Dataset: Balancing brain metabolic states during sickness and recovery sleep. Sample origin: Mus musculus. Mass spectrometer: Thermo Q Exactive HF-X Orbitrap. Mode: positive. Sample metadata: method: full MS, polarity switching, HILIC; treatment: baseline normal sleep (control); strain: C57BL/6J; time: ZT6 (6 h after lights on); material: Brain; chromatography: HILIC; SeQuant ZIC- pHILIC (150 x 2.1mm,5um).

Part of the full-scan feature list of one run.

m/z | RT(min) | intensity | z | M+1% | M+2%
192.1028 | 7.69 | 5.0e5 | - | - | -
123.0714 | 7.69 | 4.2e5 | - | - | -
184.0826 | 7.69 | 3.9e5 | - | - | -
184.0936 | 7.69 | 2.7e5 | - | - | -
212.0764 | 7.69 | 2.2e5 | - | - | -
184.0806 | 7.69 | 1.3e5 | - | - | -
258.9196 | 7.69 | 1.2e5 | - | - | -
430.0878 | 7.69 | 1.2e5 | - | - | -
127.0759 | 7.71 | 3.3e6 | - | - | -
182.0812 | 7.71 | 1.3e6 | - | - | -
212.1197 | 7.71 | 1.2e6 | 1 | 13 | 7
213.0921 | 7.71 | 4.5e5 | - | - | -
136.0757 | 7.71 | 3.7e5 | - | - | -
169.1223 | 7.71 | 3.4e5 | - | - | -
190.1017 | 7.71 | 1.7e5 | - | - | -
105.0609 | 7.71 | 1.4e5 | - | - | -
394.0457 | 7.71 | 1.4e5 | - | - | -
416.0274 | 7.71 | 1.4e5 | - | - | -
225.1143 | 7.71 | 1.3e5 | - | - | -
287.1509 | 7.71 | 1.2e5 | - | - | -
422.2187 | 7.71 | 1.2e5 | - | - | -
156.0742 | 7.73 | 2.6e6 | - | - | -
121.0558 | 7.73 | 2.2e6 | - | - | -
149.0507 | 7.73 | 2.0e6 | 1 | 8 | -
98.0777 | 7.73 | 1.9e6 | - | - | -
101.0693 | 7.73 | 1.3e6 | - | - | -
183.0845 | 7.73 | 1.1e6 | - | - | -
97.0558 | 7.73 | 1.1e6 | - | - | -
93.0609 | 7.73 | 1.0e6 | - | - | -
375.1885 | 7.73 | 7.5e5 | - | - | -
144.0962 | 7.73 | 7.4e5 | - | - | -
383.2090 | 7.73 | 6.0e5 | - | - | -
101.0709 | 7.73 | 4.3e5 | - | - | -
395.1751 | 7.73 | 4.1e5 | - | - | -
206.0696 | 7.73 | 3.5e5 | - | - | -
270.0854 | 7.73 | 3.5e5 | - | - | -
120.0718 | 7.73 | 3.4e5 | - | - | -
129.0641 | 7.73 | 3.3e5 | - | - | -
124.0855 | 7.73 | 2.4e5 | - | - | -
367.1680 | 7.73 | 2.4e5 | - | - | -
139.0664 | 7.73 | 2.0e5 | - | - | -
203.1836 | 7.73 | 1.8e5 | - | - | -
69.0699 | 7.73 | 1.7e5 | - | - | -
166.0579 | 7.73 | 1.6e5 | - | - | -
162.1124 | 7.73 | 1.6e5 | - | - | -
195.1016 | 7.73 | 1.6e5 | - | - | -
188.1644 | 7.73 | 1.5e5 | - | - | -
181.0858 | 7.73 | 1.3e5 | - | - | -
224.1279 | 7.75 | 2.7e6 | - | - | -
403.1957 | 7.75 | 6.2e5 | - | - | -
195.1226 | 7.75 | 3.4e5 | - | - | -
176.0916 | 7.75 | 3.3e5 | - | - | -
236.0725 | 7.75 | 2.9e5 | - | - | -
262.0650 | 7.75 | 2.4e5 | - | - | -
165.0546 | 7.75 | 2.3e5 | - | - | -
205.1587 | 7.75 | 2.0e5 | - | - | -
185.0849 | 7.75 | 2.0e5 | - | - | -
295.1715 | 7.75 | 1.9e5 | - | - | -
123.0439 | 7.75 | 1.8e5 | - | - | -
233.1347 | 7.75 | 1.8e5 | - | - | -
92.0575 | 7.75 | 1.4e5 | - | - | -
116.0882 | 7.75 | 1.3e5 | - | - | -
192.1033 | 7.77 | 5.6e5 | - | - | -
192.1311 | 7.77 | 3.4e5 | - | - | -
212.9960 | 7.77 | 1.6e5 | - | - | -
211.1996 | 7.77 | 1.5e5 | - | - | -
211.1693 | 7.77 | 1.4e5 | - | - | -
213.0948 | 7.79 | 9.1e5 | - | - | -
119.0855 | 7.79 | 2.8e5 | - | - | -
223.0634 | 7.79 | 1.7e5 | - | - | -
127.0889 | 7.79 | 1.7e5 | - | - | -
378.9051 | 7.79 | 1.4e5 | - | - | -
132.1019 | 7.81 | 2.0e6 | - | - | -
202.1800 | 7.81 | 1.6e6 | - | - | -
214.0989 | 7.81 | 1.2e6 | - | - | -
134.1175 | 7.81 | 7.9e5 | - | - | -
155.0702 | 7.81 | 2.7e5 | - | - | -
154.0434 | 7.81 | 2.6e5 | - | - | -
174.0628 | 7.81 | 1.9e5 | - | - | -
430.2396 | 7.81 | 1.9e5 | - | - | -
126.0742 | 7.81 | 1.4e5 | - | - | -
611.1838 | 7.81 | 1.3e5 | - | - | -
333.1684 | 7.81 | 1.3e5 | - | - | -
248.1697 | 7.82 | 1.4e5 | - | - | -
172.1695 | 7.84 | 1.6e6 | 1 | 10 | -
226.1073 | 7.84 | 2.2e5 | - | - | -
176.9712 | 7.86 | 2.1e6 | - | - | -
106.0748 | 7.86 | 1.6e5 | - | - | -
219.1953 | 7.86 | 1.4e5 | - | - | -
125.0709 | 7.88 | 2.3e6 | - | - | -
166.1073 | 7.90 | 2.4e5 | - | - | -
141.0311 | 7.90 | 1.3e5 | - | - | -
86.0600 | 7.92 | 1.5e6 | - | - | -
126.0548 | 7.94 | 1.7e5 | - | - | -
176.9614 | 7.94 | 1.2e5 | - | - | -
195.1227 | 7.96 | 3.0e5 | - | - | -
104.0792 | 7.96 | 2.5e5 | - | - | -
97.0049 | 7.96 | 2.1e5 | - | - | -
391.9600 | 7.98 | 5.4e5 | - | - | -
174.9821 | 7.98 | 2.1e5 | - | - | -
312.9865 | 7.98 | 1.7e5 | - | - | -
107.0743 | 7.98 | 1.5e5 | - | - | -
212.1204 | 7.99 | 8.7e5 | - | - | -
235.0803 | 7.99 | 2.7e5 | - | - | -
126.0548 | 8.01 | 1.6e5 | - | - | -
212.0773 | 8.03 | 1.8e5 | - | - | -
220.1905 | 8.07 | 9.0e5 | - | - | -
104.0623 | 8.07 | 2.4e5 | - | - | -
198.0972 | 8.07 | 1.6e5 | - | - | -
250.0507 | 8.09 | 7.1e5 | - | - | -
134.0811 | 8.09 | 5.1e5 | - | - | -
180.0866 | 8.09 | 3.2e5 | - | - | -
469.9374 | 8.09 | 2.6e5 | - | - | -
390.9637 | 8.09 | 1.5e5 | - | - | -
135.1015 | 8.11 | 2.7e6 | - | - | -
125.0709 | 8.11 | 2.3e6 | - | - | -
120.0655 | 8.11 | 5.2e5 | - | - | -
132.1018 | 8.13 | 1.9e6 | - | - | -
130.1590 | 8.13 | 1.7e6 | - | - | -
212.1008 | 8.13 | 1.2e6 | - | - | -
212.1192 | 8.13 | 9.9e5 | - | - | -
212.0686 | 8.13 | 7.2e5 | - | - | -
424.1858 | 8.13 | 1.3e5 | - | - | -
86.0599 | 8.17 | 1.3e6 | - | - | -
212.0700 | 8.17 | 9.2e5 | - | - | -
212.0895 | 8.18 | 1.0e6 | - | - | -
156.9906 | 8.18 | 3.4e5 | - | - | -
98.0712 | 8.18 | 2.3e5 | - | - | -
290.0720 | 8.18 | 1.8e5 | - | - | -
102.0661 | 8.18 | 1.5e5 | - | - | -
126.0548 | 8.24 | 2.0e5 | - | - | -
602.4619 | 8.24 | 1.3e5 | - | - | -
132.1018 | 8.26 | 1.8e6 | - | - | -
203.0526 | 8.26 | 4.8e5 | - | - | -
212.1083 | 8.26 | 1.3e5 | - | - | -
78.0670 | 8.28 | 4.4e5 | - | - | -
215.0940 | 8.28 | 4.2e5 | - | - | -
104.0618 | 8.28 | 2.6e5 | - | - | -
212.1125 | 8.28 | 1.8e5 | - | - | -
176.9711 | 8.30 | 2.7e6 | - | - | -
86.0600 | 8.30 | 1.4e6 | - | - | -
410.0405 | 8.30 | 1.9e5 | - | - | -
107.0653 | 8.32 | 3.1e6 | - | - | -
85.0284 | 8.32 | 1.2e5 | - | - | -
212.0894 | 8.34 | 1.1e6 | - | - | -
125.0868 | 8.34 | 3.3e5 | - | - | -
212.1061 | 8.34 | 1.9e5 | - | - | -
174.1600 | 8.34 | 1.2e5 | - | - | -
213.1130 | 8.35 | 1.2e5 | - | - | -
212.1010 | 8.37 | 9.1e5 | - | - | -
124.0790 | 8.37 | 5.2e5 | - | - | -
89.0548 | 8.37 | 2.0e5 | - | - | -
363.2072 | 8.37 | 1.8e5 | - | - | -
78.0671 | 8.39 | 3.2e6 | - | - | -
124.0727 | 8.39 | 3.1e6 | 1 | 15 | -
195.1227 | 8.39 | 3.1e5 | - | - | -
336.1633 | 8.39 | 2.5e5 | - | - | -
212.0777 | 8.39 | 1.8e5 | - | - | -
169.0398 | 8.39 | 1.6e5 | - | - | -
258.9197 | 8.39 | 1.3e5 | - | - | -
212.1149 | 8.39 | 1.3e5 | - | - | -
212.1198 | 8.41 | 9.3e5 | - | - | -
127.0801 | 8.41 | 3.8e5 | - | - | -
126.0548 | 8.41 | 2.8e5 | - | - | -
106.0620 | 8.41 | 2.2e5 | - | - | -
182.1903 | 8.41 | 2.1e5 | - | - | -
283.0573 | 8.41 | 1.5e5 | - | - | -
131.1624 | 8.41 | 1.3e5 | - | - | -
212.0742 | 8.41 | 1.3e5 | - | - | -
147.0579 | 8.43 | 1.7e5 | - | - | -
425.1363 | 8.43 | 1.5e5 | - | - | -
152.1281 | 8.45 | 1.5e6 | - | - | -
125.0789 | 8.45 | 3.4e5 | - | - | -
119.0855 | 8.45 | 3.1e5 | - | - | -
301.0680 | 8.45 | 2.2e5 | - | - | -
323.0498 | 8.45 | 1.8e5 | - | - | -
133.1052 | 8.47 | 1.8e5 | - | - | -
83.0855 | 8.47 | 1.2e5 | - | - | -
134.0811 | 8.49 | 4.6e5 | - | - | -
212.1028 | 8.51 | 4.6e5 | - | - | -
100.1120 | 8.51 | 2.0e5 | - | - | -
176.0917 | 8.52 | 2.7e5 | - | - | -
152.1281 | 8.54 | 1.5e6 | - | - | -
126.0219 | 8.54 | 5.7e5 | - | - | -
126.0314 | 8.54 | 2.3e5 | - | - | -
338.2532 | 8.56 | 2.0e5 | - | - | -
332.9254 | 8.56 | 1.2e5 | - | - | -
258.1099 | 8.58 | 1.0e6 | 1 | 8 | -
276.9301 | 8.58 | 2.9e5 | - | - | -
104.0793 | 8.58 | 2.0e5 | - | - | -
104.0729 | 8.58 | 1.8e5 | - | - | -
261.1206 | 8.58 | 1.5e5 | - | - | -
474.8929 | 8.58 | 1.2e5 | - | - | -
158.9860 | 8.58 | 1.2e5 | - | - | -
254.9482 | 8.60 | 4.6e5 | - | - | -
160.9665 | 8.60 | 2.2e5 | - | - | -
86.0600 | 8.62 | 1.3e6 | - | - | -
271.9747 | 8.62 | 1.6e5 | - | - | -
212.0695 | 8.64 | 6.4e5 | - | - | -
139.0267 | 8.64 | 4.9e5 | - | - | -
